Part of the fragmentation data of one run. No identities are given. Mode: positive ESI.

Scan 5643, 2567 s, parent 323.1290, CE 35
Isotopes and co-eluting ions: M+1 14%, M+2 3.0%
104.9421	25
132.9560	28
136.9994	191
145.9469	20
160.9862	999
167.0474	10
177.1325	10
187.1091	10
199.0295	294
231.0483	28
259.1486	143
263.1796	108
276.1596	21
291.1119	929
292.1600	62
295.1933	245
305.1627	31
308.1629	94

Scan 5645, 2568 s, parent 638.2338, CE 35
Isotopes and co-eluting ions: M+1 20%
209.0931	18
211.0817	999
213.0328	20
223.1528	29
231.0551	36
237.1134	22
249.0798	40
287.1821	25
301.1892	35
319.1346	363
393.0701	60
405.1871	131
422.3175	23
423.1154	188
440.9995	335
457.9354	22
458.9171	440
476.1365	61

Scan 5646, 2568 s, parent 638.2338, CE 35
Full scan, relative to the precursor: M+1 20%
211.0030	999
212.0404	200
301.1711	83
319.0858	294
320.1921	122
367.2403	76
405.2220	104
422.9982	144
423.7932	45
441.0891	357
442.1150	61
458.4330	99
459.0919	358
460.1180	139
476.0934	50
501.2753	74
607.3501	48
621.4255	219

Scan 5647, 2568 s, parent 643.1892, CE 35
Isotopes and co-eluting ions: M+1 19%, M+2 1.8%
395.2147	256
437.2070	200
481.2852	682
557.2811	46
599.3613	999

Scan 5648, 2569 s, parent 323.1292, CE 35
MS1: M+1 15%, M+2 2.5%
105.0323	23
114.9557	15
132.9798	25
137.0280	189
146.0185	18
160.9795	999
199.1054	253
231.0947	25
259.1594	114
263.2061	127
291.1257	875
292.1378	63
295.2294	230
305.2292	41
308.2682	83

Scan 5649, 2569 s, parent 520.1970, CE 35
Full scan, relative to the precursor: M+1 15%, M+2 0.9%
205.0915	104
209.1575	179
271.1730	120
357.9241	392
371.2856	688
372.2364	498
389.1498	999
390.1881	935
443.4331	289
444.2868	613
459.1100	109
466.9273	117
476.4233	96
491.6519	244
501.4925	528
502.3676	590
503.4889	93
510.9676	111

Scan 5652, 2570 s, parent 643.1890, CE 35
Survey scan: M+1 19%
395.2676	271
437.2633	222
481.2718	706
557.2682	48
599.2725	999
625.1897	11

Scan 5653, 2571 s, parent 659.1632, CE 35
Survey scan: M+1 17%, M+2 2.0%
411.1394	64
453.2618	23
497.1855	338
573.2509	33
615.1816	999

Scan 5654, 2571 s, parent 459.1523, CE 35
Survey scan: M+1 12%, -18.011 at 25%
183.1621	226
209.1038	83
223.0926	528
241.2571	207
254.9994	69
287.1493	239
301.2357	505
319.1294	672
329.0935	244
367.1949	78
381.2810	68
384.9660	192
397.3473	87
405.0385	190
423.2431	640
441.1603	999
444.0727	73
450.3141	126

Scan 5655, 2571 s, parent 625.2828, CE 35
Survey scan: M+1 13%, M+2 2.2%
281.0787	21
353.2413	23
377.1716	158
395.2068	707
445.3098	17
463.3159	35
490.7896	71
491.4395	697
493.3320	17
509.2878	771
510.1973	16
511.3157	157
519.3378	39
537.2078	21
563.4615	93
581.4341	512
589.3074	87
607.2789	999

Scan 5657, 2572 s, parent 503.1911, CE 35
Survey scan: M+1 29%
161.0687	88
174.9710	89
179.0007	32
187.1293	17
217.1063	36
279.2183	18
291.1720	93
311.2076	425
323.1492	999
341.2039	229
485.2449	78

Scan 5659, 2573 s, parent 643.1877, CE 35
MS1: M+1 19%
395.2684	258
437.2757	203
481.2016	751
557.3676	53
599.2876	999
625.2930	11

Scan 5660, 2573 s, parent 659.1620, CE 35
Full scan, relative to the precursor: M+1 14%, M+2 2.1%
407.2728	12
411.1967	70
453.2286	29
497.1369	329
573.3146	35
615.2112	999
641.3166	20
648.1243	10

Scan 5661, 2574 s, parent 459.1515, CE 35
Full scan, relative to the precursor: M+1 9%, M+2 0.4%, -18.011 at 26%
183.0373	499
209.1360	135
210.9556	97
223.1281	385
241.1956	99
287.1332	252
295.2434	120
301.2855	252
319.2634	564
329.2147	649
340.9889	117
355.0186	181
373.2494	89
397.3823	86
405.2058	198
415.2906	211
423.2222	112
441.2741	999

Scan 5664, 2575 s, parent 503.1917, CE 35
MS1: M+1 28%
161.0896	109
161.9187	84
175.1067	45
176.0468	49
188.1851	26
217.2726	28
218.1833	25
280.3123	23
291.2756	39
292.2225	101
311.1233	207
312.2007	401
323.1459	509
324.1686	999
341.0578	122
342.1587	214
486.0669	86
495.0211	24

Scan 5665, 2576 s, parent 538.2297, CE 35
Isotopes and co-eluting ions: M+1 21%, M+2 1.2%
174.9828	44
217.1433	30
290.2266	74
291.8993	32
311.3017	173
323.0740	175
329.2900	55
340.8391	293
358.8209	97
359.4263	30
455.2548	41
464.9070	30
472.8302	71
502.9595	999
506.5231	41
508.4376	35
520.2973	46
528.9222	30

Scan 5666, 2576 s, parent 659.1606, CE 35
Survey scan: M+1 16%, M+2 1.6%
411.2205	48
453.2249	29
497.2182	360
573.2234	30
615.2546	999
640.4464	13
641.3693	15

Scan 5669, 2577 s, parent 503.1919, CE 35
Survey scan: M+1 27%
161.0401	61
175.0733	63
179.0487	26
187.0722	15
198.9303	12
217.0147	30
291.2722	42
295.2303	18
311.0948	346
323.1981	999
337.0876	25
340.4175	25
341.2254	189
485.1704	123

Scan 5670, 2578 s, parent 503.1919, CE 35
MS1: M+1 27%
161.1646	36
161.8933	42
175.0747	48
178.9327	36
218.1033	62
291.2988	49
292.1855	97
311.1544	144
312.2281	412
323.1616	353
324.2116	999
341.2967	69
342.1792	194
468.3896	18
474.1800	20
481.2317	19
485.4149	37
486.2422	197

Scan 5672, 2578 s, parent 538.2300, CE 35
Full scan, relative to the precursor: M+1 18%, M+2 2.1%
227.1103	165
235.1843	36
261.1436	31
281.2056	31
310.9814	177
323.1799	306
329.1725	53
341.0090	301
358.8854	252
388.9555	31
433.2777	43
438.1440	38
455.4456	35
489.3033	67
494.4346	35
503.0136	999
520.3683	99
529.3783	66

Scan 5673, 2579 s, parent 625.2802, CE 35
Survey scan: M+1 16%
281.1146	26
287.1258	23
377.2095	127
394.4595	60
395.2921	524
490.3456	34
491.2977	614
493.3383	43
509.2674	517
510.4095	23
511.2261	146
519.3512	22
521.3712	22
563.3699	106
580.7414	42
581.3900	508
589.4155	40
607.1898	999

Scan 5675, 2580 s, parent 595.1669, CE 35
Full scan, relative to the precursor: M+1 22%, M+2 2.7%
271.0794	999
433.1155	251

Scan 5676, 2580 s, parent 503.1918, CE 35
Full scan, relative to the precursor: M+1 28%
162.0446	54
175.0948	58
292.0867	80
303.0699	41
311.1950	108
312.1529	514
323.1987	407
324.2237	999
341.1211	112
342.2284	224
408.3139	62
414.2922	48
417.3862	67
438.4133	72
439.3646	59
482.3796	115
486.2899	278
495.4382	90

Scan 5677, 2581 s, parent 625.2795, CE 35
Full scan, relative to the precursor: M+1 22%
281.1724	18
377.2701	115
394.6588	85
395.3212	507
445.1481	18
463.2097	21
491.2391	769
493.3523	31
508.2538	37
509.2931	577
511.3303	153
561.1055	24
563.4113	137
580.6364	54
581.3356	677
589.2606	146
606.3981	82
607.4189	999

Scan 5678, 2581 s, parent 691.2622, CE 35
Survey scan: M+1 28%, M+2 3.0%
271.1876	999
313.0966	219
403.4972	125
421.3109	176
442.3240	95
453.4004	106
511.2360	334
529.4912	112
541.3818	391
550.8386	101
559.1172	313
610.3071	192
614.4318	159
651.7106	173
655.7836	166
656.5096	123
671.9116	116
673.2458	773

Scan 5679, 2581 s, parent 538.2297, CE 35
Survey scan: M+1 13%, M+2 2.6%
209.0753	36
227.0115	91
230.9592	46
291.3223	102
311.1662	211
323.1639	169
325.2304	33
341.1418	389
345.1277	86
359.0852	184
388.4236	131
391.4576	52
445.7570	40
472.4335	116
502.4444	160
503.1594	999
520.0469	131
520.9954	49

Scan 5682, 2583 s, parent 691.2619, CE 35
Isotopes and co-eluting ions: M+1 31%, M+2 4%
237.1659	89
271.2316	352
289.1112	123
313.1804	354
351.2410	104
403.4529	133
513.2335	94
532.0698	218
535.0261	93
541.3852	142
559.2805	226
561.1617	132
629.1974	163
642.3699	103
647.3730	93
655.4791	108
673.2049	999
674.0652	150

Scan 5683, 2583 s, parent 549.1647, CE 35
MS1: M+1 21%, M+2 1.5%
178.9482	134
205.0489	175
293.1740	181
301.0914	207
325.1870	547
342.9696	95
391.1107	107
417.2143	891
419.1862	169
477.0956	174
494.8924	160
503.8742	148
513.1663	926
516.9386	117
530.5258	450
531.3074	999
535.6868	93
540.1283	226

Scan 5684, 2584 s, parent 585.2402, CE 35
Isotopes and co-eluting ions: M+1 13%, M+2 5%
197.0592	104
205.0686	120
301.1392	323
302.2037	141
325.1434	505
326.2174	157
343.1016	216
367.1127	145
407.0869	87
409.2203	146
424.8132	148
513.0797	342
541.3630	90
549.0226	999
550.0723	381
563.4857	91
566.4285	111
567.2868	247

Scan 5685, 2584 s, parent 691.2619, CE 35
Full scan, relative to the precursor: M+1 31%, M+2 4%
271.1588	999
294.9579	216
319.3324	217
447.2799	338
457.3777	231
473.4713	273
545.2988	233
550.0767	233
559.2636	775
560.2913	234
608.0480	216
625.7658	405
626.3885	425
637.4230	408
647.8080	234
656.4634	286
673.4633	216
675.3770	473

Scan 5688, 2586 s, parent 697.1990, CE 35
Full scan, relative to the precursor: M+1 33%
271.0920	779
272.1686	37
313.1901	24
355.2983	11
367.2747	16
385.2478	11
403.1354	195
404.2261	16
433.1163	327
434.1707	33
535.3323	20
565.1302	999
566.1668	124
679.2808	12

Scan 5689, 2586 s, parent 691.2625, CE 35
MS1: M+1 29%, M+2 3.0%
271.1723	484
313.0436	125
421.1523	515
443.2932	108
487.0332	107
518.8296	101
529.3289	389
538.8233	208
541.4282	113
548.8614	141
559.3887	545
566.7551	96
573.4590	239
610.9514	125
647.2958	160
660.9588	125
672.4642	161
673.1558	999

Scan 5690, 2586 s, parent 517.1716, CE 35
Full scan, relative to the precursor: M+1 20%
231.1000	821
279.1937	53
305.2159	83
309.3170	71
311.2329	727
323.3181	67
325.1408	69
337.0995	662
341.3266	50
355.0903	586
383.3763	47
412.9687	55
444.4124	92
471.1711	77
473.3551	429
481.1987	67
499.3427	999
507.9210	76

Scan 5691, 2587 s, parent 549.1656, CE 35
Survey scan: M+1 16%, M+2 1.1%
291.0370	124
297.1669	149
301.2267	335
325.2889	543
343.0891	203
373.0643	149
383.4708	217
409.3170	217
417.1634	644
418.3028	111
441.0545	136
483.2682	119
503.3994	145
512.4153	525
513.1711	857
530.2881	495
531.2929	999
539.0772	187

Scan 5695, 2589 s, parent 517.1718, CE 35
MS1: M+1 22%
213.0387	70
231.1197	935
279.1832	86
309.2211	61
311.1305	999
325.3669	39
337.1169	844
341.1190	36
355.1423	389
373.1867	39
387.1144	44
395.3088	61
454.5508	59
455.2813	53
459.3755	36
473.2645	369
481.3330	77
499.2717	952

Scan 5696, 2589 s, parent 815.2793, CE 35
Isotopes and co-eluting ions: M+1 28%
271.1940	999
272.2234	670
291.1029	311
329.1451	292
340.9662	351
390.1040	290
434.2107	461
443.8116	450
486.9253	269
519.3825	290
623.1226	991
650.5521	285
652.1971	535
696.4420	545
701.2173	492
726.2245	311
781.4915	416
802.9112	570

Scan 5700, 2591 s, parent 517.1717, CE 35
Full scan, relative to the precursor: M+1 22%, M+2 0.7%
231.1082	876
278.9237	41
309.2956	43
311.2486	666
325.1652	53
337.1904	391
355.0144	203
387.1749	44
395.2691	104
437.9937	71
455.1437	69
471.1987	186
473.3238	407
481.2977	95
482.3260	35
499.3184	999
500.6618	61
508.0667	41

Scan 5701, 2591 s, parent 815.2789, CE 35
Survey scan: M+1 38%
272.1751	471
311.1818	460
323.2729	698
325.2390	434
569.2903	481
604.7253	289
623.4043	917
652.3385	835
683.2912	497
684.3945	365
745.0220	719
761.4617	412
777.9936	999
782.4705	368
794.6779	337
796.2230	717
797.4393	428
803.1430	475

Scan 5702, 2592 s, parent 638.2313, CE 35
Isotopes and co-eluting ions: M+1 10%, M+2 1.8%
211.0396	999
230.9208	54
249.0715	50
253.2110	25
301.1853	35
319.1861	272
379.1876	26
392.8926	45
405.2201	82
410.8812	63
423.0093	171
441.0564	340
458.5244	164
459.1550	221
476.1990	35
507.8504	34
619.1976	35
620.3470	29

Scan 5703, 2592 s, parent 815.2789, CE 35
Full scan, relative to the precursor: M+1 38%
311.8690	516
313.0416	320
323.3150	231
499.1477	343
623.4054	322
624.4261	210
644.7581	437
683.0397	320
685.1245	469
699.2305	198
745.2065	191
753.3501	231
756.5338	250
771.2795	213
779.1765	571
785.2966	266
797.1657	213
798.2072	999

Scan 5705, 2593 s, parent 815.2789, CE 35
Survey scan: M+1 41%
271.1713	999
272.0405	209
311.2664	460
313.2678	255
323.2509	185
325.1649	519
396.1804	198
419.4424	182
434.4205	250
520.0592	330
566.1646	198
623.2214	587
652.9598	693
705.2443	133
753.3635	141
771.2518	248
785.0287	229
797.3569	248

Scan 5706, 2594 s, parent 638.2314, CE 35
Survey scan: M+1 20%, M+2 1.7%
211.0422	999
231.0381	36
249.0842	37
301.1578	81
319.1719	324
374.9830	39
393.0503	84
405.1568	133
411.0147	89
422.4775	34
423.1299	151
440.4627	35
441.1059	356
458.4569	186
459.2589	372
476.0860	68
619.4794	40
620.4008	39

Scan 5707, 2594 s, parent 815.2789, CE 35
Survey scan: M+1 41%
273.1060	203
311.1679	231
313.0738	402
323.3668	661
324.2499	313
325.1288	509
341.0504	217
419.2200	688
587.2436	355
615.4886	232
623.0911	999
624.2393	232
653.2015	445
670.3113	231
686.1685	236
771.3370	723
793.3538	245
797.3071	646

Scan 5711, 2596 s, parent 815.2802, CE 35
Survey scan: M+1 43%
272.1683	175
309.3639	177
313.1480	182
323.2348	874
325.2729	531
383.4398	196
434.1779	186
509.4224	207
569.1392	307
587.1359	157
623.2427	999
653.1747	615
665.3995	207
684.2824	178
749.2300	143
771.6314	205
797.4368	725
798.2634	177

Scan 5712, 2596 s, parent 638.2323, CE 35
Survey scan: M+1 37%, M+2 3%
210.9706	999
212.0803	287
301.2128	319
319.1936	323
320.1407	130
392.9115	87
405.0461	86
406.2065	56
411.0131	109
423.0601	181
424.0704	69
441.0652	271
442.1440	97
457.3105	54
458.9279	343
459.9858	194
620.1838	55
621.3457	159

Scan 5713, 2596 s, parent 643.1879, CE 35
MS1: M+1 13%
395.2389	382
437.2618	93
481.2264	288
557.3591	58
599.2784	999
625.2563	12

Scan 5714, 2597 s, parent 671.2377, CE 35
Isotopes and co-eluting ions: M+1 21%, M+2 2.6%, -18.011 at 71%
219.1118	84
311.2191	99
346.8861	51
361.2596	52
377.2159	76
460.3999	56
495.4420	999
515.9844	68
531.5458	83
535.2968	47
546.2758	56
605.6556	45
625.6999	67
648.2131	64
652.1945	117
653.3094	246
658.7819	80
661.9546	68

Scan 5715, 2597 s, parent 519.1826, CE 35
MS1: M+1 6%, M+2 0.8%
181.0383	18
259.1989	19
311.1756	11
371.1851	22
380.1161	33
389.1912	208
407.2836	18
416.3172	11
436.1577	14
443.3181	22
445.2168	302
454.1196	999
454.7888	76
471.3377	16
481.4158	20
487.0584	20
501.3638	106
510.1099	231

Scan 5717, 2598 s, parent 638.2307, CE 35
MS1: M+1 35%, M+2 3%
211.0341	999
212.0829	333
230.9422	94
301.1967	139
319.1697	275
320.1375	110
393.1434	73
405.0906	72
410.7265	53
423.0376	157
424.0764	64
441.0563	343
442.0638	149
457.2835	82
458.9266	419
460.0157	231
620.4555	60
621.2850	73

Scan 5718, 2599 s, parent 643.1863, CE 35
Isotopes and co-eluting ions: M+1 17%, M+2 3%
395.1993	422
437.2617	88
481.2897	299
557.3456	58
599.2722	999

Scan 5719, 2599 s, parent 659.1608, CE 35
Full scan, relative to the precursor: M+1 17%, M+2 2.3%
411.1348	84
453.2515	26
497.2475	209
573.2924	42
615.2175	999
640.7204	33

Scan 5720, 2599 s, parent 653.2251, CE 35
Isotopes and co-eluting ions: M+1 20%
201.0885	41
291.0617	68
309.3635	56
313.1853	167
323.2741	367
325.2306	999
341.1658	130
449.2122	48
477.2228	55
505.4223	84
521.2360	36
587.6596	46
602.8655	68
609.1205	36
623.2717	140
634.6558	177
635.3481	900
644.1828	87

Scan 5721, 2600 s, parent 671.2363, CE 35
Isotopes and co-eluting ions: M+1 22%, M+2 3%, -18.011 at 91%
277.1187	74
311.1732	56
313.3207	60
333.3543	125
361.3496	195
495.3408	999
505.1044	55
605.1928	60
605.9482	69
611.0339	87
620.0569	103
624.6362	74
635.4966	138
640.8343	60
652.1694	741
653.3725	515
654.2535	79
662.4615	97

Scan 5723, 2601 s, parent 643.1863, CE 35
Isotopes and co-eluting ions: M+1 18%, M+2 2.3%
395.2651	402
437.3190	100
481.2137	285
557.3796	42
599.2723	999

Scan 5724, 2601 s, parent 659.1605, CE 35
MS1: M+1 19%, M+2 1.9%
411.2053	87
453.2740	18
497.2797	209
573.2698	40
615.2109	999
641.1649	19

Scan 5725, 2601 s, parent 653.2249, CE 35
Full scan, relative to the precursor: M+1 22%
211.0396	176
249.0325	41
271.1416	45
312.9828	52
323.3646	117
325.2077	412
341.2117	116
449.3803	35
491.2296	45
503.2555	42
521.1932	161
582.2409	57
588.3677	63
599.4008	66
616.3640	34
617.1797	55
623.1517	36
635.2292	999

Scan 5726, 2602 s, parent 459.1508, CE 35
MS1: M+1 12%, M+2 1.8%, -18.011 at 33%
183.1110	535
212.8883	46
223.1146	465
241.1639	54
269.3008	53
287.1939	377
297.1466	38
301.2907	367
319.0801	716
329.0219	64
337.1112	51
339.2814	46
355.1677	188
405.0431	126
415.3450	74
423.2243	333
441.1352	999
450.2328	56

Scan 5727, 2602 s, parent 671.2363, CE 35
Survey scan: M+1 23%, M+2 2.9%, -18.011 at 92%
333.3636	196
357.9970	54
368.3171	101
423.5042	103
427.6843	65
478.3759	54
489.5428	62
494.3944	56
495.4485	999
534.5011	77
567.2160	73
591.2188	54
607.8467	77
624.8832	73
634.9834	112
637.1101	62
652.4026	527
653.3109	574

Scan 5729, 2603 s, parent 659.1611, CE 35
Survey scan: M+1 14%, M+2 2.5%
411.1373	57
453.2839	10
497.2234	199
573.2543	27
615.2734	999
641.1045	25

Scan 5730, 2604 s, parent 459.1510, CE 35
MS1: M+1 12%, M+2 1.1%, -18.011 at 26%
181.1072	108
183.1068	400
209.1105	255
223.1435	483
255.1818	61
283.2222	69
287.2932	148
297.2416	86
301.1002	290
311.0940	72
319.2494	635
329.3778	93
337.1735	137
369.2534	73
405.1574	193
423.1258	274
440.5028	278
441.2266	999

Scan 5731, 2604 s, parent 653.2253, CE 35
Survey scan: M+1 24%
211.1124	88
311.3145	138
313.2924	102
323.1284	278
325.2402	956
341.3535	169
359.1641	182
477.4746	104
491.1896	168
520.1909	114
521.1839	590
591.4833	89
617.2245	101
622.7282	141
623.4491	132
634.4621	418
635.3857	999
643.7507	113

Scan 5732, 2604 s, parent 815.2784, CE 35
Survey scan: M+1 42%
402.0104	374
420.8798	345
575.9662	184
607.3240	756
615.3633	507
625.4066	491
659.1745	784
755.5060	319
772.9385	664
798.1213	373
799.4912	999

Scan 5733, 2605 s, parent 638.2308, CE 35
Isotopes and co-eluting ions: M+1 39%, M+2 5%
210.9913	999
212.0423	680
301.1794	107
319.1306	444
320.2296	256
321.0967	213
330.0200	147
424.1331	135
441.0579	398
442.1010	393
442.9583	429
458.9629	240
459.7974	364
460.9180	235
477.4138	167
559.1370	173
621.4108	152
622.2425	279

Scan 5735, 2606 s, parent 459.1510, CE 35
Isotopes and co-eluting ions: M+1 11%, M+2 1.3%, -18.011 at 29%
148.9964	95
183.1316	320
189.0016	95
193.1581	118
208.9441	99
223.1426	387
251.1653	87
287.1832	237
301.1724	493
311.0973	80
319.1167	282
323.1381	59
328.9824	206
337.2805	167
397.2534	129
423.1467	230
437.4635	60
441.1130	999

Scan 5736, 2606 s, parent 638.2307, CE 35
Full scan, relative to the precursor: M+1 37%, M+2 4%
211.0574	999
212.1367	539
212.8669	130
301.1389	207
319.2344	227
320.1504	379
321.2188	107
441.0980	180
442.1555	329
443.0871	289
459.3090	343
460.3494	459
461.1551	208
478.2291	160
559.1679	401
575.9250	190
621.4706	130
622.3327	193

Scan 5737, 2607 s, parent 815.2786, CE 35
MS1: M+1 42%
311.1815	599
325.3052	452
347.0774	210
442.9530	332
504.7188	284
549.0336	235
588.4037	368
619.1305	258
620.3126	240
655.2358	259
666.5246	358
669.3107	357
679.1195	308
754.0468	332
765.8597	549
769.3305	287
781.0673	674
799.2527	999

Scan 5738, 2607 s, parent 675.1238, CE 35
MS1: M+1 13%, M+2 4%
361.1237	137
378.1869	93
421.2036	300
426.0475	187
427.0401	516
446.0976	102
447.0873	307
465.0725	999
469.0428	161
494.9105	187
513.0699	494
531.1021	153
588.1975	407
589.2077	351
630.3386	107
631.3093	236
656.5614	220
657.1638	836

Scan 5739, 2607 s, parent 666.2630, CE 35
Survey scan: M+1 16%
211.1181	999
238.2313	105
337.2094	94
339.1857	90
347.2563	116
350.9022	97
357.0256	174
393.1735	84
405.2062	96
458.7045	155
489.2828	101
504.0884	634
517.3170	82
527.5838	216
576.6025	88
599.7807	124
627.3305	97
648.1790	135

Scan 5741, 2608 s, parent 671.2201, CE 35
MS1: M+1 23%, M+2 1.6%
218.8978	80
311.1685	278
323.1420	110
341.1322	108
494.6683	171
495.3868	999
523.5496	91
532.6238	107
534.3409	126
579.5684	125
596.6454	128
605.4136	91
606.9421	90
624.9318	102
641.4361	100
642.0535	77
652.2961	850
653.2216	373

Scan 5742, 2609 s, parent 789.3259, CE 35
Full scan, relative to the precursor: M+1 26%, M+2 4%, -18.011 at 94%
233.1974	34
250.1048	75
251.1612	587
341.2747	21
413.2634	338
431.4660	19
591.5031	24
627.3741	50
640.6774	31
659.0670	44
711.2443	21
741.0955	75
752.7632	73
753.3713	253
757.4578	45
768.9750	27
770.7171	195
771.3834	999

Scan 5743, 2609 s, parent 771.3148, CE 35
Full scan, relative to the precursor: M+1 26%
250.2589	29
251.2142	77
437.1843	33
515.4136	35
573.3828	37
591.3593	145
609.4246	94
641.6290	48
681.1074	40
695.8362	28
701.1325	67
705.4432	31
706.3949	31
723.1916	105
724.8998	60
731.6004	39
753.2268	999
756.7521	52

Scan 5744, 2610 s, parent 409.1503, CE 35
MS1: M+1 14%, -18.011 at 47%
191.0620	16
229.0959	999
247.0144	595
362.1496	12
363.1591	15
391.2351	64

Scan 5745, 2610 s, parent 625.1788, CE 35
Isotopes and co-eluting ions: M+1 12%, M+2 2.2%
286.0381	27
295.1646	205
301.1760	999
313.1327	260
359.2763	75
377.1881	77
395.2065	44
445.0910	50
449.2371	41
457.2240	58
463.1672	238
487.3113	31
501.2336	29
581.5013	39
589.1101	36
606.2906	53
607.3383	346
615.6125	41

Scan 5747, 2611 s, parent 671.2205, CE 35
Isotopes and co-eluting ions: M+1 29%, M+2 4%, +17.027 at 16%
225.2656	118
306.8853	94
323.2698	163
333.2378	246
340.9144	93
380.3961	83
422.6550	88
479.1125	87
490.9780	165
495.3975	999
534.0926	124
597.2416	118
616.8481	210
624.3991	101
625.2388	169
635.4437	112
652.6750	425
653.4493	943

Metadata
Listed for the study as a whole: Petroselinum crispum, blank sample
Mass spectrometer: LTQ-FT (Thermo Fisher Scientific)
This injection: organism: Petroselinum crispum; treatment: cultivation shelf grown, 15N labeled; cultivar: Paramount
Dataset: LC-MS analysis of parsley
